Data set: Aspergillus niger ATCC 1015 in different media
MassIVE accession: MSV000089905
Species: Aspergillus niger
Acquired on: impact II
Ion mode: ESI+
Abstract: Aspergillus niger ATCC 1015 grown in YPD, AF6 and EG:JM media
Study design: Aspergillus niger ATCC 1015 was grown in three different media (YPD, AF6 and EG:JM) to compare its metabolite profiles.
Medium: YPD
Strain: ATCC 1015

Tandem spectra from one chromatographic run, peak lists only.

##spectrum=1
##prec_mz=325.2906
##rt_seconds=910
|m/z|rel. int. [%]|
|:---|:---|
|174.9869|57.6|
|183.0972|58.7|
|242.7968|64.8|
|244.7941|52.6|
|246.8590|50.6|
|260.8062|58.7|
|262.8061|38.1|
|275.8865|75.6|
|279.0913|72.0|
|281.8291|27.1|
|283.8253|52.8|
|284.8321|29.9|
|285.2771|100.0|
|325.2911|77.3|
//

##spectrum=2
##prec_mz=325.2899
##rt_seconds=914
|m/z|rel. int. [%]|
|:---|:---|
|125.9585|24.3|
|162.8282|77.9|
|172.8569|42.0|
|180.8398|41.4|
|187.8676|25.1|
|190.8674|27.5|
|190.9286|26.4|
|200.8634|58.3|
|204.8340|24.8|
|207.8283|31.1|
|209.8245|54.8|
|209.8658|29.4|
|221.9107|25.3|
|279.0918|100.0|
//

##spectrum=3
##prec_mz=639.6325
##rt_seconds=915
|m/z|rel. int. [%]|
|:---|:---|
|119.0289|18.9|
|133.0452|36.8|
|134.0440|22.1|
|149.0385|20.6|
|172.1549|19.6|
|199.1822|22.5|
|255.2461|19.8|
|309.2947|20.4|
|311.3110|84.4|
|326.0638|18.5|
|329.3218|100.0|
|595.8089|20.6|
|605.4260|31.2|
|639.6260|19.4|
//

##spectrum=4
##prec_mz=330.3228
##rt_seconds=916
|m/z|rel. int. [%]|
|:---|:---|
|205.1030|70.9|
|244.7940|73.9|
|247.7991|50.7|
|250.8766|54.8|
|262.8051|53.4|
|263.8155|42.2|
|267.2628|48.9|
|270.8835|58.6|
|272.8789|54.1|
|282.2775|77.6|
|286.2795|100.0|
|288.8296|61.6|
|291.8585|60.4|
|328.3383|73.5|
//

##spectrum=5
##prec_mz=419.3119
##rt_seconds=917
|m/z|rel. int. [%]|
|:---|:---|
|194.1089|33.3|
|195.1186|33.7|
|259.8470|34.7|
|304.8477|37.7|
|320.9152|33.7|
|323.0178|50.0|
|335.1859|32.3|
|336.8085|44.0|
|339.1966|100.0|
|340.7958|35.3|
|357.2062|44.3|
|363.7684|32.3|
|378.2090|45.7|
|382.1263|32.7|
//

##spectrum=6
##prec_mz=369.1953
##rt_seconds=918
|m/z|rel. int. [%]|
|:---|:---|
|121.0598|54.6|
|169.9999|62.4|
|197.8663|42.3|
|198.0293|60.8|
|202.9541|51.0|
|210.0069|48.5|
|229.8548|53.6|
|236.8510|53.6|
|249.0539|43.8|
|252.8254|41.7|
|253.9955|100.0|
|255.8284|62.4|
|270.8351|43.8|
|289.7838|49.0|
//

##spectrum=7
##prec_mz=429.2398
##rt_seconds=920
|m/z|rel. int. [%]|
|:---|:---|
|233.1747|25.8|
|282.2783|27.4|
|310.1563|100.0|
|338.1925|20.7|
|339.1953|19.4|
|346.1299|23.1|
|369.1955|32.2|
|387.1619|67.8|
|387.2068|30.4|
|405.1732|47.3|
|405.2194|32.5|
|407.1721|18.9|
|415.2531|18.6|
|425.2212|19.9|
//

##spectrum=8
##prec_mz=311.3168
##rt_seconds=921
|m/z|rel. int. [%]|
|:---|:---|
|141.9543|37.8|
|223.8462|39.2|
|252.8633|33.3|
|252.8923|29.9|
|254.8657|35.7|
|255.8686|30.7|
|256.2600|100.0|
|265.8614|43.4|
|268.9086|41.3|
|272.8789|36.3|
|277.2148|38.4|
|279.2325|40.7|
|283.8684|57.7|
|290.8872|34.7|
//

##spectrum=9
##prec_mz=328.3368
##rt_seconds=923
|m/z|rel. int. [%]|
|:---|:---|
|183.0959|32.9|
|217.8553|30.9|
|235.8323|37.4|
|242.7962|63.2|
|243.8032|86.8|
|244.7932|100.0|
|246.8610|41.6|
|248.8313|35.4|
|254.8636|47.2|
|260.8073|44.4|
|262.8040|37.6|
|280.8151|37.6|
|285.2783|34.0|
|325.2907|76.4|
//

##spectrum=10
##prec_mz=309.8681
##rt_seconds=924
|m/z|rel. int. [%]|
|:---|:---|
|177.9864|25.9|
|185.0041|26.8|
|196.9638|23.4|
|224.8292|28.6|
|227.1956|49.2|
|248.8318|22.4|
|248.8539|24.3|
|254.8676|64.2|
|265.8584|100.0|
|267.8613|23.6|
|272.8763|52.1|
|277.2123|22.9|
|279.2303|27.0|
|283.8669|23.1|
//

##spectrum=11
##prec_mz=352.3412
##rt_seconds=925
|m/z|rel. int. [%]|
|:---|:---|
|149.0306|53.9|
|169.0135|56.0|
|172.8575|100.0|
|173.8571|51.8|
|173.9840|76.2|
|185.8924|67.1|
|188.9167|53.1|
|190.8677|55.2|
|200.8638|65.7|
|211.1409|54.5|
|222.8843|69.2|
|223.8435|56.0|
|238.8695|62.9|
|268.0773|51.8|
//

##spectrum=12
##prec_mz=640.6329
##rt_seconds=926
|m/z|rel. int. [%]|
|:---|:---|
|211.1394|9.8|
|311.3109|72.3|
|312.3145|17.2|
|329.3225|79.1|
|330.3242|15.3|
|372.3186|10.1|
|388.3152|9.5|
|405.3217|8.7|
|507.3203|23.8|
|508.3173|9.7|
|605.4278|19.7|
|606.4310|13.8|
|607.4255|13.2|
|640.6334|100.0|
//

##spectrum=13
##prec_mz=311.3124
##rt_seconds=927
|m/z|rel. int. [%]|
|:---|:---|
|202.9153|21.0|
|224.8316|24.6|
|226.8253|27.7|
|229.9361|24.0|
|245.2235|21.2|
|254.2440|28.7|
|254.8643|57.8|
|256.2602|100.0|
|262.0280|20.6|
|272.0320|33.3|
|272.8780|42.2|
|278.2183|23.6|
|283.8706|35.8|
|293.8634|22.4|
//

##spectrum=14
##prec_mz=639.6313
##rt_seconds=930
|m/z|rel. int. [%]|
|:---|:---|
|282.2771|2.1|
|311.3109|9.6|
|312.3148|3.8|
|329.3204|7.1|
|330.3245|2.8|
|371.3143|2.5|
|385.3320|3.2|
|387.3090|2.1|
|403.3402|2.0|
|507.3182|7.8|
|605.4271|11.0|
|606.4309|3.9|
|607.4338|2.9|
|639.6307|100.0|
//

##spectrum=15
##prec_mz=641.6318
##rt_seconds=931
|m/z|rel. int. [%]|
|:---|:---|
|311.3096|14.0|
|329.3225|15.0|
|387.3102|2.2|
|405.3272|3.1|
|507.3204|4.7|
|508.3221|3.5|
|605.4269|7.4|
|606.4272|3.6|
|607.4340|2.2|
|639.6315|100.0|
|641.6336|19.5|
//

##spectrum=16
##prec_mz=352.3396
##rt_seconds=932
|m/z|rel. int. [%]|
|:---|:---|
|127.0877|80.3|
|148.9282|84.2|
|161.0892|82.7|
|163.1435|59.0|
|168.0074|62.2|
|170.9944|59.0|
|172.8578|78.8|
|190.8696|70.8|
|208.8359|74.0|
|215.8892|57.5|
|225.2015|64.6|
|251.8493|59.9|
|252.8271|60.6|
|267.0776|100.0|
//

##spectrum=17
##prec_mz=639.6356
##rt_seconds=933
|m/z|rel. int. [%]|
|:---|:---|
|311.3107|12.0|
|312.3125|2.3|
|329.3221|8.4|
|330.3268|1.8|
|332.3252|1.8|
|372.3183|2.2|
|387.3088|2.0|
|405.3197|2.4|
|507.3174|6.6|
|508.3191|5.6|
|605.4308|10.2|
|606.4291|5.5|
|636.2774|2.2|
|639.6313|100.0|
//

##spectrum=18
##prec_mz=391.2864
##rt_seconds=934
|m/z|rel. int. [%]|
|:---|:---|
|147.0597|8.7|
|149.0180|100.0|
|167.0277|11.0|
|196.0014|9.3|
|211.1408|11.1|
|262.8159|8.4|
|275.8936|7.0|
|287.8488|7.1|
|311.0647|8.9|
|311.1656|43.8|
|313.1643|13.9|
|328.8848|6.8|
|329.1749|13.9|
|370.2131|8.2|
//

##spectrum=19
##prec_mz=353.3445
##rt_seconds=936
|m/z|rel. int. [%]|
|:---|:---|
|171.1520|72.2|
|179.1740|54.2|
|181.9293|52.8|
|186.8732|63.2|
|190.8656|56.2|
|211.1393|54.9|
|213.9269|53.5|
|218.8612|50.0|
|227.1993|100.0|
|252.8279|68.8|
|254.8664|86.8|
|280.1287|64.6|
|281.2669|59.0|
|295.1911|63.2|
//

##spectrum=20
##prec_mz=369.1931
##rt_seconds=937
|m/z|rel. int. [%]|
|:---|:---|
|147.0609|15.0|
|165.0860|23.5|
|216.9699|14.0|
|226.0651|16.4|
|227.1239|100.0|
|250.8452|14.1|
|253.9954|27.1|
|254.0942|14.2|
|260.8775|19.8|
|268.1100|16.2|
|275.8863|13.5|
|276.0199|13.7|
|331.1059|14.2|
|353.3408|13.5|
//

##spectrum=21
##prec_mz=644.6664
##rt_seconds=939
|m/z|rel. int. [%]|
|:---|:---|
|239.2328|10.3|
|311.3091|15.9|
|330.3251|10.9|
|372.1720|13.0|
|466.7530|12.3|
|550.8586|10.5|
|560.6948|12.1|
|563.6174|10.3|
|565.8868|11.0|
|607.4293|12.7|
|625.4325|19.9|
|640.6326|99.4|
|641.6329|100.0|
|642.6351|28.4|
//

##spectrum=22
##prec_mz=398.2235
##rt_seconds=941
|m/z|rel. int. [%]|
|:---|:---|
|141.9529|26.0|
|184.0137|26.6|
|196.0130|23.3|
|253.9945|22.9|
|266.1668|56.5|
|268.1102|32.0|
|271.1494|23.1|
|310.1582|100.0|
|311.1648|25.4|
|313.1665|42.1|
|333.1696|23.7|
|335.1871|41.0|
|336.1760|27.2|
|377.3239|23.3|
//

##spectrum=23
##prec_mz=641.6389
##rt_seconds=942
|m/z|rel. int. [%]|
|:---|:---|
|311.3104|18.3|
|312.3132|3.0|
|329.3221|11.7|
|330.3268|4.3|
|371.3142|3.6|
|387.3118|4.8|
|405.3244|2.3|
|507.3188|4.2|
|508.3206|3.1|
|605.4281|6.0|
|606.4315|7.3|
|607.4286|2.5|
|639.6307|100.0|
|641.6345|29.1|
//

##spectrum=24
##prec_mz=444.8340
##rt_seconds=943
|m/z|rel. int. [%]|
|:---|:---|
|149.0171|54.2|
|211.1395|56.0|
|226.0615|41.1|
|240.0763|57.1|
|310.1555|100.0|
|315.8297|35.1|
|329.3221|33.0|
|369.1943|52.1|
|387.1645|44.0|
|401.2208|41.1|
|402.2042|37.9|
|405.1726|79.8|
|423.1803|67.4|
|424.1720|43.3|
//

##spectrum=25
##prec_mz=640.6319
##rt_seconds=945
|m/z|rel. int. [%]|
|:---|:---|
|311.3115|16.3|
|312.3153|6.3|
|329.3214|11.3|
|330.3275|2.8|
|371.3155|5.4|
|387.3135|2.3|
|388.3150|2.5|
|479.0944|2.1|
|507.3176|7.5|
|605.4316|12.6|
|606.4338|8.5|
|607.4267|3.8|
|623.4359|3.6|
|640.6340|100.0|
//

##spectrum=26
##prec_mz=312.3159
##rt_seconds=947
|m/z|rel. int. [%]|
|:---|:---|
|140.0079|17.4|
|151.8889|13.5|
|164.8678|30.3|
|168.8631|24.2|
|169.9247|14.3|
|172.8581|19.1|
|179.9182|14.7|
|184.8585|13.7|
|187.9125|18.3|
|189.0049|17.7|
|213.8724|14.1|
|226.9278|18.7|
|254.8663|21.2|
|256.2601|100.0|
//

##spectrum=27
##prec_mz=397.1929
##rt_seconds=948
|m/z|rel. int. [%]|
|:---|:---|
|141.9529|25.3|
|184.0140|75.2|
|195.1174|44.7|
|212.0474|27.4|
|226.0610|35.4|
|227.1968|42.6|
|285.8460|25.3|
|310.1572|100.0|
|311.1638|68.2|
|313.1697|50.3|
|315.1612|27.6|
|335.1907|37.7|
|356.0662|28.3|
|377.3256|30.7|
//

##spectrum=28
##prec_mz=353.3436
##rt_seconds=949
|m/z|rel. int. [%]|
|:---|:---|
|157.1353|55.3|
|160.9827|82.7|
|172.1300|50.7|
|172.8556|57.3|
|172.8695|54.0|
|185.1667|62.6|
|190.8671|94.0|
|197.8776|49.3|
|219.9720|52.0|
|224.9927|56.0|
|227.1988|100.0|
|227.2129|70.0|
|268.0792|51.3|
|282.8305|54.0|
//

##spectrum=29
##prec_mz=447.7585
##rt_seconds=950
|m/z|rel. int. [%]|
|:---|:---|
|149.0175|32.5|
|195.9549|22.9|
|211.1397|29.2|
|307.8009|20.4|
|310.1586|29.5|
|349.8453|20.4|
|383.8298|24.2|
|392.8158|20.4|
|405.1720|100.0|
|406.1685|28.9|
|408.7918|26.7|
|423.1841|45.7|
|424.1850|30.0|
|425.1814|32.0|
//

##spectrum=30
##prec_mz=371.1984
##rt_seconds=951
|m/z|rel. int. [%]|
|:---|:---|
|198.0310|16.2|
|212.0448|35.4|
|215.9736|36.1|
|227.1237|100.0|
|228.1257|15.8|
|253.9958|17.1|
|254.0956|36.7|
|267.2640|19.7|
|268.1096|26.7|
|271.1270|15.3|
|291.8046|15.8|
|328.1698|20.8|
|353.3367|14.7|
|368.3858|46.8|
//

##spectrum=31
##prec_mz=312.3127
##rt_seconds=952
|m/z|rel. int. [%]|
|:---|:---|
|134.9879|18.1|
|164.8253|14.8|
|165.9435|14.8|
|168.8617|36.7|
|173.8642|16.7|
|186.9227|21.6|
|198.0492|15.1|
|206.0760|15.5|
|207.8294|15.1|
|208.0569|18.8|
|209.8212|20.7|
|225.8438|16.5|
|233.8402|20.2|
|256.2612|100.0|
//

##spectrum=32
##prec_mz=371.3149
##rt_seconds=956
|m/z|rel. int. [%]|
|:---|:---|
|121.0599|46.1|
|129.0475|65.4|
|169.9957|65.4|
|174.9484|50.6|
|210.0053|84.6|
|231.8450|48.7|
|231.8897|46.1|
|234.8832|48.1|
|236.0201|49.4|
|238.8281|44.9|
|253.9957|100.0|
|255.8274|53.9|
|261.0138|57.0|
|368.3915|44.9|
//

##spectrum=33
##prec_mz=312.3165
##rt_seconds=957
|m/z|rel. int. [%]|
|:---|:---|
|136.9259|12.4|
|179.1383|13.2|
|194.1133|15.9|
|210.8763|16.2|
|241.8201|14.9|
|254.8657|31.6|
|256.2616|100.0|
|257.2635|20.8|
|258.0172|12.3|
|260.9566|12.3|
|265.8920|13.9|
|272.8732|15.1|
|279.2297|24.1|
|291.1779|14.5|
//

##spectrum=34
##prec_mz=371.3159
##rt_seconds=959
|m/z|rel. int. [%]|
|:---|:---|
|140.9805|33.2|
|155.9811|40.1|
|185.8884|31.7|
|191.9463|35.2|
|198.0293|31.7|
|207.9571|32.7|
|214.8697|38.1|
|220.1151|33.7|
|223.8036|39.6|
|253.9952|100.0|
|254.1348|35.6|
|280.8238|49.0|
|310.2086|34.6|
|368.3883|89.6|
//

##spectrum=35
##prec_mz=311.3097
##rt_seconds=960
|m/z|rel. int. [%]|
|:---|:---|
|125.0903|36.4|
|226.0244|35.8|
|249.8365|38.6|
|250.8991|27.8|
|254.8650|65.0|
|256.2601|100.0|
|272.8761|69.9|
|273.8564|30.1|
|273.8797|36.1|
|275.1939|29.0|
|277.2133|31.0|
|283.8686|40.6|
|290.8883|32.4|
|291.0808|27.0|
//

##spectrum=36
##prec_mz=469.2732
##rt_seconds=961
|m/z|rel. int. [%]|
|:---|:---|
|141.9533|100.0|
|174.9461|33.4|
|184.0134|74.0|
|184.9087|33.7|
|188.0097|28.8|
|192.9581|27.9|
|202.0250|26.6|
|202.9522|65.0|
|212.0447|57.9|
|226.0619|52.0|
|240.0777|51.7|
|282.1216|36.5|
|335.1874|32.5|
|338.1894|32.8|
//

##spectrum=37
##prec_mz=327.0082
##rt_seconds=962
|m/z|rel. int. [%]|
|:---|:---|
|174.9870|45.3|
|176.9832|31.7|
|183.0973|29.1|
|242.7947|35.6|
|246.8569|37.0|
|248.8567|27.9|
|264.8691|24.4|
|267.2671|25.8|
|279.0926|62.2|
|283.8265|23.2|
|284.2888|24.6|
|285.2765|100.0|
|286.2827|23.6|
|325.2913|74.6|
//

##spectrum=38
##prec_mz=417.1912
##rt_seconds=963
|m/z|rel. int. [%]|
|:---|:---|
|149.0176|100.0|
|173.9903|41.9|
|254.8650|47.5|
|261.8167|39.2|
|266.8153|39.2|
|292.8486|37.8|
|294.8707|30.9|
|314.7936|33.2|
|335.1696|32.3|
|339.1976|71.9|
|339.7661|37.8|
|355.1945|31.8|
|357.2068|36.4|
|375.2212|33.2|
//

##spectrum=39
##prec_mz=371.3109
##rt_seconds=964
|m/z|rel. int. [%]|
|:---|:---|
|155.9818|46.3|
|165.0864|100.0|
|177.1074|41.8|
|198.0284|50.7|
|212.0448|63.4|
|227.1221|40.1|
|250.8442|41.8|
|253.9950|99.1|
|254.9274|55.5|
|257.9457|41.4|
|260.8733|55.5|
|264.8494|42.7|
|368.3880|70.1|
|369.3032|41.8|
//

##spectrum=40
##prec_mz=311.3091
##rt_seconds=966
|m/z|rel. int. [%]|
|:---|:---|
|179.1029|30.6|
|221.1844|31.9|
|254.8659|100.0|
|256.2616|71.4|
|270.2781|56.6|
|272.8786|93.8|
|274.8767|32.2|
|277.2154|43.4|
|279.2302|70.1|
|283.8674|48.4|
|284.8677|29.6|
|286.9165|32.9|
|295.2263|40.1|
|309.1289|57.2|
//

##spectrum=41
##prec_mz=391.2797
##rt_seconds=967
|m/z|rel. int. [%]|
|:---|:---|
|149.0187|100.0|
|150.0212|5.9|
|156.1319|7.1|
|231.0374|5.3|
|235.8112|7.2|
|237.8958|6.6|
|303.3275|5.6|
|307.1324|11.3|
|309.1503|16.0|
|311.1652|18.4|
|315.1377|6.3|
|327.1580|11.9|
|330.2015|6.6|
|347.1885|8.6|
//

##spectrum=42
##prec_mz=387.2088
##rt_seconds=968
|m/z|rel. int. [%]|
|:---|:---|
|129.0492|20.5|
|147.0589|14.8|
|149.0182|100.0|
|167.0294|24.9|
|223.0617|14.5|
|241.1774|27.7|
|259.1899|20.3|
|283.8659|12.3|
|302.8385|11.9|
|303.0346|11.6|
|310.1575|21.2|
|311.1571|16.3|
|313.1722|14.9|
|383.3318|12.0|
//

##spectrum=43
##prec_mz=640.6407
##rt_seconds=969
|m/z|rel. int. [%]|
|:---|:---|
|133.0448|3.6|
|311.3115|20.3|
|329.3216|18.7|
|331.3034|3.9|
|339.1889|3.2|
|371.3159|7.1|
|387.3110|5.1|
|405.3212|3.7|
|507.3185|15.6|
|508.3174|3.7|
|605.4285|16.4|
|606.4348|5.8|
|607.4296|4.9|
|640.6343|100.0|
//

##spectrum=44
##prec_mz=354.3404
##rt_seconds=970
|m/z|rel. int. [%]|
|:---|:---|
|142.0021|72.9|
|160.9846|54.2|
|167.8272|51.9|
|173.9628|60.2|
|193.9249|63.9|
|193.9628|51.9|
|211.1425|100.0|
|211.9296|92.5|
|219.9890|60.2|
|224.0670|76.7|
|227.1942|63.9|
|232.7688|56.4|
|239.9809|59.4|
|263.8288|63.9|
//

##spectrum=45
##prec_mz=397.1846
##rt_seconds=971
|m/z|rel. int. [%]|
|:---|:---|
|184.0132|27.3|
|212.0433|21.4|
|226.0607|40.0|
|254.0938|25.5|
|266.1666|33.3|
|268.1087|21.4|
|310.1543|100.0|
|311.1649|59.0|
|312.1680|38.0|
|313.1701|25.1|
|333.1733|25.5|
|335.1891|34.4|
|361.1699|21.2|
|377.3268|32.3|
//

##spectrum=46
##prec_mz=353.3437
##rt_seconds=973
|m/z|rel. int. [%]|
|:---|:---|
|127.0890|28.4|
|129.1044|12.7|
|143.1183|15.6|
|171.1515|15.6|
|199.1845|12.1|
|213.1996|15.3|
|241.2315|23.6|
|273.2583|19.7|
|281.2653|23.8|
|309.2956|19.7|
|311.3115|100.0|
|312.3139|17.8|
|329.3224|69.9|
|330.3236|30.2|
//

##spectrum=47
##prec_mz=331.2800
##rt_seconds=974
|m/z|rel. int. [%]|
|:---|:---|
|176.9834|47.9|
|246.8583|61.5|
|247.8809|31.6|
|250.8655|29.3|
|252.9900|31.9|
|254.8659|39.3|
|270.2754|38.7|
|272.9914|27.6|
|284.2900|44.2|
|292.0163|26.5|
|311.3108|33.3|
|312.3117|26.8|
|328.3355|100.0|
|329.3220|32.2|
//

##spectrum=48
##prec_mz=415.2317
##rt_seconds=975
|m/z|rel. int. [%]|
|:---|:---|
|164.9758|40.6|
|169.9927|71.9|
|184.0111|100.0|
|197.1237|83.7|
|198.0291|53.1|
|212.0445|46.9|
|217.8807|70.6|
|224.0334|64.4|
|240.0625|45.0|
|251.0280|41.9|
|291.9818|41.9|
|311.1638|59.4|
|350.0811|41.3|
|355.7906|44.4|
//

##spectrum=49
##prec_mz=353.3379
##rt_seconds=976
|m/z|rel. int. [%]|
|:---|:---|
|127.0887|31.4|
|157.1357|23.2|
|171.1514|28.0|
|199.1827|31.2|
|213.1982|16.7|
|227.2149|34.9|
|231.2108|19.9|
|241.2313|31.3|
|259.2420|16.6|
|281.2645|19.4|
|311.3112|100.0|
|312.3138|31.0|
|329.3219|91.8|
|330.3233|16.0|
//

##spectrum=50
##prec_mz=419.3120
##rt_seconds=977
|m/z|rel. int. [%]|
|:---|:---|
|149.0200|53.9|
|211.1394|46.6|
|239.1466|48.5|
|246.8590|57.4|
|255.0534|49.0|
|303.9628|54.9|
|338.1909|57.4|
|339.1987|71.6|
|341.1977|59.3|
|357.2075|100.0|
|358.9255|50.0|
|374.1749|46.1|
|383.8308|46.6|
|386.1028|56.9|
//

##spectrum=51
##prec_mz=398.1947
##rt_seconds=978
|m/z|rel. int. [%]|
|:---|:---|
|141.9528|34.8|
|159.9639|31.2|
|169.9979|33.7|
|195.1171|32.6|
|211.1393|30.1|
|212.0462|25.1|
|254.0924|37.5|
|266.1657|30.3|
|268.1104|27.6|
|310.1559|100.0|
|313.0674|27.1|
|313.1649|47.1|
|335.1914|28.7|
|396.4239|25.3|
//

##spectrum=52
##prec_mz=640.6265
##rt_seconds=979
|m/z|rel. int. [%]|
|:---|:---|
|119.0288|19.8|
|133.0448|50.1|
|134.0450|17.0|
|149.0394|19.8|
|171.1513|21.4|
|194.9910|14.4|
|199.1839|15.2|
|241.2319|17.6|
|259.2435|15.0|
|311.3103|100.0|
|312.3132|15.0|
|329.3221|55.7|
|330.3247|21.2|
|605.4257|16.3|
//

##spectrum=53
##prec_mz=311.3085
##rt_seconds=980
|m/z|rel. int. [%]|
|:---|:---|
|137.9110|100.0|
|148.1154|58.3|
|150.9309|54.8|
|160.9841|56.5|
|168.8850|65.2|
|171.9388|69.6|
|171.9778|55.7|
|177.9912|60.0|
|181.0048|65.2|
|213.8712|79.2|
|215.0227|60.9|
|222.8923|58.3|
|256.2620|70.5|
|292.0222|58.3|
//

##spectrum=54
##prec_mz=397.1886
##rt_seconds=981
|m/z|rel. int. [%]|
|:---|:---|
|141.9543|35.3|
|169.9987|30.8|
|184.0148|43.3|
|240.0782|52.5|
|268.1093|47.5|
|271.1518|47.3|
|296.9971|31.6|
|310.1560|64.0|
|311.1635|100.0|
|329.1775|46.5|
|336.1766|37.3|
|356.0625|31.1|
|377.3269|33.4|
|392.2217|32.1|
//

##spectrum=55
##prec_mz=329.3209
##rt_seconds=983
|m/z|rel. int. [%]|
|:---|:---|
|121.0596|49.4|
|149.1270|48.3|
|155.0019|48.8|
|162.8270|51.8|
|168.8633|86.6|
|170.9087|50.0|
|202.8679|100.0|
|207.0275|48.3|
|226.8024|45.3|
|239.8296|58.7|
|244.7930|49.4|
|255.2291|51.2|
|269.8328|54.1|
|270.2776|54.1|
//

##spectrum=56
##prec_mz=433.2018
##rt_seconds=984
|m/z|rel. int. [%]|
|:---|:---|
|211.1411|27.0|
|240.0774|16.7|
|254.0933|25.1|
|266.1685|19.7|
|308.1648|17.0|
|310.1577|100.0|
|311.1581|19.7|
|312.9190|16.9|
|338.1896|34.6|
|356.2006|22.3|
|397.1903|40.7|
|397.2305|23.2|
|415.1994|41.3|
|415.2347|28.2|
//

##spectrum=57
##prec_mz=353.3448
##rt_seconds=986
|m/z|rel. int. [%]|
|:---|:---|
|127.0882|9.4|
|143.1203|4.8|
|157.1356|3.9|
|213.1990|7.4|
|227.2150|3.7|
|241.2305|6.7|
|259.2431|3.6|
|309.2961|7.7|
|311.3112|95.8|
|312.3138|24.8|
|313.3112|4.6|
|329.3224|100.0|
|330.3253|22.2|
|353.3405|12.4|
//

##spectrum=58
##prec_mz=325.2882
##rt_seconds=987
|m/z|rel. int. [%]|
|:---|:---|
|135.0380|20.8|
|149.8997|24.3|
|162.1071|19.6|
|172.8572|37.4|
|190.9277|18.7|
|192.8308|19.0|
|200.8633|22.5|
|201.0421|20.2|
|208.8287|19.3|
|224.0143|19.0|
|265.8896|27.5|
|279.0902|100.0|
|284.2910|21.1|
|297.2595|18.7|
//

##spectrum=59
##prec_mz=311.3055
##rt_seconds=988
|m/z|rel. int. [%]|
|:---|:---|
|161.1292|24.7|
|185.8898|25.7|
|200.8647|25.0|
|209.8658|37.2|
|219.2087|25.0|
|224.8310|38.5|
|243.8734|23.7|
|254.8652|69.7|
|255.8700|28.6|
|256.2608|100.0|
|257.2646|26.0|
|273.8771|33.5|
|278.1081|23.7|
|279.2329|43.8|
//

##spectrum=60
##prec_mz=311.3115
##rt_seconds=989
|m/z|rel. int. [%]|
|:---|:---|
|137.9680|30.9|
|139.9861|36.8|
|153.0173|29.5|
|164.8690|75.4|
|174.8934|28.6|
|185.8933|29.1|
|209.8646|40.5|
|211.9293|37.7|
|221.1856|30.0|
|225.8416|33.6|
|233.8307|34.1|
|237.8763|52.3|
|238.8803|32.3|
|256.2599|100.0|
//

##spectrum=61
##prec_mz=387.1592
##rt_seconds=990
|m/z|rel. int. [%]|
|:---|:---|
|129.0478|29.5|
|131.9250|9.0|
|149.0180|100.0|
|167.0293|19.2|
|169.9989|14.7|
|192.9523|9.6|
|257.8570|8.6|
|269.8505|10.1|
|271.8495|11.9|
|289.8559|9.2|
|301.0308|8.4|
|368.2720|11.5|
|385.2781|10.0|
|385.3439|9.6|
//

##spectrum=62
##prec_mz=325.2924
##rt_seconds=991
|m/z|rel. int. [%]|
|:---|:---|
|144.1335|23.6|
|145.9608|25.8|
|149.0189|30.9|
|162.8282|46.9|
|168.9697|23.6|
|173.9927|24.0|
|190.8674|35.6|
|190.9280|26.9|
|198.8493|31.3|
|200.8630|35.3|
|201.0437|66.9|
|245.8932|31.6|
|260.8065|32.4|
|279.0904|100.0|
//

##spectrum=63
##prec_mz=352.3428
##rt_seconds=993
|m/z|rel. int. [%]|
|:---|:---|
|127.0878|28.8|
|171.1516|15.7|
|185.1682|15.9|
|199.1838|23.2|
|213.1993|17.5|
|231.2111|12.2|
|241.2305|19.6|
|245.2244|17.6|
|255.2475|12.9|
|309.2958|18.9|
|311.3116|100.0|
|312.3136|25.2|
|329.3225|58.6|
|330.3249|27.1|
//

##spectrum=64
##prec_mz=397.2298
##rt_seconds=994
|m/z|rel. int. [%]|
|:---|:---|
|141.9534|39.5|
|195.1171|43.8|
|226.0621|47.1|
|240.0766|42.6|
|254.2453|31.1|
|271.1487|28.2|
|282.1225|37.4|
|296.9954|31.5|
|310.1576|100.0|
|311.1645|34.6|
|312.8076|28.7|
|313.1662|61.9|
|356.0633|29.4|
|377.3230|31.3|
//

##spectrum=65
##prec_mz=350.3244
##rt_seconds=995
|m/z|rel. int. [%]|
|:---|:---|
|199.1840|3.7|
|213.2000|4.2|
|227.2148|6.4|
|241.2314|6.2|
|283.2779|3.3|
|301.2894|3.1|
|309.2947|8.9|
|311.3110|100.0|
|312.3138|22.2|
|313.3139|4.2|
|329.3219|98.4|
|330.3255|20.9|
|331.3231|3.6|
|347.3326|3.9|
//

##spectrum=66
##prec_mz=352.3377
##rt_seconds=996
|m/z|rel. int. [%]|
|:---|:---|
|127.0884|100.0|
|169.9962|58.2|
|171.0751|50.4|
|200.8617|57.4|
|219.9736|62.8|
|225.1980|58.2|
|227.1974|86.8|
|228.2019|48.8|
|235.1511|50.4|
|267.0758|94.6|
|270.8384|56.6|
|271.0863|81.4|
|280.1309|59.7|
|336.1931|59.7|
//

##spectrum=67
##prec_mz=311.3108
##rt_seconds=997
|m/z|rel. int. [%]|
|:---|:---|
|146.0567|25.5|
|164.8709|40.7|
|167.9425|26.8|
|169.8572|25.5|
|180.8384|50.2|
|193.0904|27.3|
|194.1129|26.4|
|210.0733|30.7|
|213.8664|39.4|
|217.9805|28.6|
|229.9425|33.8|
|246.8621|26.8|
|256.2607|100.0|
|270.0233|28.1|
//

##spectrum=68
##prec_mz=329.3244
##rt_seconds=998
|m/z|rel. int. [%]|
|:---|:---|
|168.0179|52.5|
|243.8764|58.7|
|246.9672|53.1|
|247.2413|48.0|
|248.8546|89.8|
|254.8661|70.6|
|255.2296|100.0|
|255.9338|47.5|
|267.8450|54.8|
|270.2756|49.7|
|284.2890|48.6|
|285.2768|87.0|
|286.2811|49.1|
|326.2966|50.3|
//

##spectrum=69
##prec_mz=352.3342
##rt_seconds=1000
|m/z|rel. int. [%]|
|:---|:---|
|127.0872|50.4|
|164.0728|45.9|
|173.1261|66.7|
|183.1050|48.1|
|200.8606|54.8|
|201.0411|62.2|
|222.0305|47.4|
|224.8911|48.9|
|227.1966|100.0|
|228.1996|51.9|
|235.0261|55.6|
|256.2575|74.1|
|268.8564|59.3|
|285.0857|60.7|
//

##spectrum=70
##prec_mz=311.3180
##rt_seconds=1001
|m/z|rel. int. [%]|
|:---|:---|
|147.1118|60.9|
|156.0030|38.1|
|157.0966|48.2|
|161.0517|36.5|
|164.8694|54.8|
|166.8962|34.5|
|177.0847|43.7|
|185.8887|41.1|
|205.8353|47.7|
|218.0798|36.0|
|237.8758|59.4|
|254.2429|35.0|
|254.8655|34.5|
|256.2607|100.0|
//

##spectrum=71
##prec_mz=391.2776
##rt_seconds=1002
|m/z|rel. int. [%]|
|:---|:---|
|149.0186|100.0|
|149.9369|5.1|
|181.9130|5.3|
|192.0989|6.2|
|195.9292|5.8|
|207.9849|5.2|
|225.0402|9.3|
|225.8049|7.8|
|238.8239|5.5|
|279.0347|6.2|
|307.1352|10.2|
|309.1496|12.8|
|310.1491|6.2|
|311.1665|10.8|
//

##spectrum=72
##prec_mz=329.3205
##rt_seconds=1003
|m/z|rel. int. [%]|
|:---|:---|
|166.8963|76.5|
|172.8578|100.0|
|173.0712|50.7|
|177.9095|50.0|
|181.8484|54.4|
|185.8932|55.9|
|189.8599|53.7|
|207.8297|52.2|
|208.9780|64.0|
|227.1972|51.5|
|227.8013|63.2|
|232.8663|71.3|
|235.9994|57.4|
|246.7928|79.4|
//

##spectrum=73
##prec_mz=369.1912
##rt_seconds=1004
|m/z|rel. int. [%]|
|:---|:---|
|129.0495|26.8|
|184.0129|29.8|
|198.0290|28.3|
|226.0614|37.3|
|227.1242|100.0|
|228.1258|17.7|
|241.1742|16.8|
|253.9969|39.9|
|254.0946|30.9|
|268.1088|25.9|
|272.0076|20.4|
|327.2071|17.4|
|345.2202|18.4|
|355.0699|17.2|
//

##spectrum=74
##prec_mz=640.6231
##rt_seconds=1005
|m/z|rel. int. [%]|
|:---|:---|
|119.0285|39.8|
|127.0885|13.4|
|133.0448|51.5|
|143.1198|25.4|
|149.0394|32.6|
|171.1520|27.9|
|227.2163|26.0|
|295.2793|18.6|
|309.2941|17.8|
|311.3102|100.0|
|312.3138|29.8|
|329.3208|49.7|
|605.4293|15.3|
|608.4332|13.4|
//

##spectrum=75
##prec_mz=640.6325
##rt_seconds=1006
|m/z|rel. int. [%]|
|:---|:---|
|133.0446|16.0|
|134.0442|13.2|
|135.0238|23.4|
|171.1513|12.9|
|241.2307|16.4|
|291.1229|13.6|
|309.2952|17.6|
|311.3118|100.0|
|312.3136|18.4|
|329.3222|85.2|
|330.3255|35.4|
|439.7729|14.0|
|509.3199|17.0|
|605.4277|23.5|
//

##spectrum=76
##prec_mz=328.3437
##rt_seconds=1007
|m/z|rel. int. [%]|
|:---|:---|
|165.0863|13.8|
|174.9880|14.7|
|183.0961|32.8|
|245.8019|18.1|
|254.8661|15.0|
|272.8760|21.8|
|280.0948|17.5|
|285.2764|100.0|
|286.2794|15.2|
|293.2104|17.4|
|311.3119|20.3|
|325.2920|66.2|
|326.2907|30.5|
|328.3394|14.8|
//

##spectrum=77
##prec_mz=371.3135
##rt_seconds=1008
|m/z|rel. int. [%]|
|:---|:---|
|131.9443|42.3|
|155.9718|41.1|
|159.9764|39.9|
|165.8299|43.5|
|204.9029|47.0|
|208.9952|42.3|
|223.8453|47.0|
|223.8924|50.0|
|225.9983|44.0|
|229.0027|39.3|
|243.0280|51.2|
|253.9940|100.0|
|328.3519|48.8|
|368.3850|46.4|
//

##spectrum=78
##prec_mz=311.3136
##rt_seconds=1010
|m/z|rel. int. [%]|
|:---|:---|
|131.9240|28.7|
|164.8683|86.1|
|168.8622|35.9|
|169.9005|43.5|
|172.8569|28.7|
|181.9128|32.5|
|191.0338|37.1|
|227.8784|33.8|
|229.8710|30.8|
|236.8312|29.1|
|237.8771|31.2|
|254.8675|30.4|
|256.2600|100.0|
|268.2962|32.9|
//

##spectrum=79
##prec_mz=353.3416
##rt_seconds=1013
|m/z|rel. int. [%]|
|:---|:---|
|109.0947|31.5|
|127.0917|37.0|
|141.1033|39.2|
|148.9291|27.7|
|160.0765|28.9|
|167.9314|36.6|
|170.0025|28.1|
|180.0990|28.9|
|214.1569|28.1|
|215.8328|31.9|
|227.1963|100.0|
|246.8727|32.8|
|256.2618|37.0|
|280.1322|79.6|
//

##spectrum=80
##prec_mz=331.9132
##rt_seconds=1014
|m/z|rel. int. [%]|
|:---|:---|
|151.0921|42.4|
|174.9867|47.7|
|227.1981|100.0|
|247.8817|38.3|
|254.8659|35.2|
|255.2314|34.1|
|264.8703|38.6|
|270.2770|40.2|
|282.2773|62.5|
|295.2195|37.9|
|308.8652|36.0|
|328.3428|48.9|
|329.3188|37.9|
|329.3403|38.3|
//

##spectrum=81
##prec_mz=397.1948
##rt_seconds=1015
|m/z|rel. int. [%]|
|:---|:---|
|141.9517|29.3|
|169.9993|35.4|
|212.0444|23.7|
|240.0777|22.9|
|310.1561|100.0|
|311.1648|60.1|
|313.1674|48.9|
|315.1604|27.0|
|325.7823|24.7|
|329.1754|33.6|
|331.9469|23.2|
|335.1888|36.6|
|352.7838|23.4|
|356.0634|27.7|
//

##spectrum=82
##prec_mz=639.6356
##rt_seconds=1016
|m/z|rel. int. [%]|
|:---|:---|
|311.3124|6.6|
|312.3167|2.7|
|329.3209|7.1|
|330.3229|3.6|
|387.3086|3.2|
|405.3237|1.7|
|406.3241|1.7|
|507.3206|6.8|
|508.3207|3.1|
|509.3198|1.7|
|605.4290|7.1|
|606.4288|5.1|
|607.4305|1.6|
|639.6316|100.0|
//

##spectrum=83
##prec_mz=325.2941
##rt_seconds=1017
|m/z|rel. int. [%]|
|:---|:---|
|174.9877|19.2|
|183.0985|46.5|
|242.7990|20.5|
|244.7947|24.6|
|267.2655|21.1|
|279.0917|100.0|
|280.0936|17.2|
|282.2782|21.1|
|283.8253|18.3|
|285.2754|96.5|
|286.2836|27.6|
|303.2865|23.4|
|311.3120|29.0|
|325.2917|59.7|
//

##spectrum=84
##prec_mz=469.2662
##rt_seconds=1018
|m/z|rel. int. [%]|
|:---|:---|
|211.1400|14.8|
|215.9724|21.6|
|294.1957|21.6|
|338.1895|100.0|
|339.1949|13.8|
|340.2012|15.2|
|345.1984|17.9|
|384.1924|14.5|
|402.2043|14.0|
|420.2193|14.9|
|421.2228|14.6|
|425.2210|45.6|
|433.8063|16.6|
|443.2321|39.5|
//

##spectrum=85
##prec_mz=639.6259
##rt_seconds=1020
|m/z|rel. int. [%]|
|:---|:---|
|119.0291|42.4|
|127.0892|30.2|
|149.0398|50.8|
|157.1363|31.4|
|189.1615|27.0|
|217.1952|34.6|
|283.2792|31.9|
|309.2932|28.7|
|311.3120|74.1|
|312.3135|28.9|
|329.3224|100.0|
|330.3210|38.6|
|605.4288|29.3|
|639.6301|45.1|
//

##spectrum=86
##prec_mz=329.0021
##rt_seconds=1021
|m/z|rel. int. [%]|
|:---|:---|
|170.9086|18.3|
|174.9862|27.2|
|176.9846|18.3|
|183.0974|38.2|
|246.8593|22.4|
|250.9962|22.4|
|270.2770|23.5|
|282.2764|18.3|
|285.2753|100.0|
|285.8227|17.4|
|290.8880|18.3|
|313.2705|16.4|
|325.2935|30.0|
|326.2945|22.4|
//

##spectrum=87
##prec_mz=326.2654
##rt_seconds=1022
|m/z|rel. int. [%]|
|:---|:---|
|174.9882|43.3|
|183.0932|27.4|
|198.0303|25.9|
|205.1044|27.1|
|224.8939|27.4|
|242.9805|30.8|
|246.9372|30.2|
|256.2601|27.4|
|260.8093|48.6|
|264.0220|24.6|
|270.2765|59.8|
|279.0915|100.0|
|285.2777|54.2|
|286.2761|28.7|
//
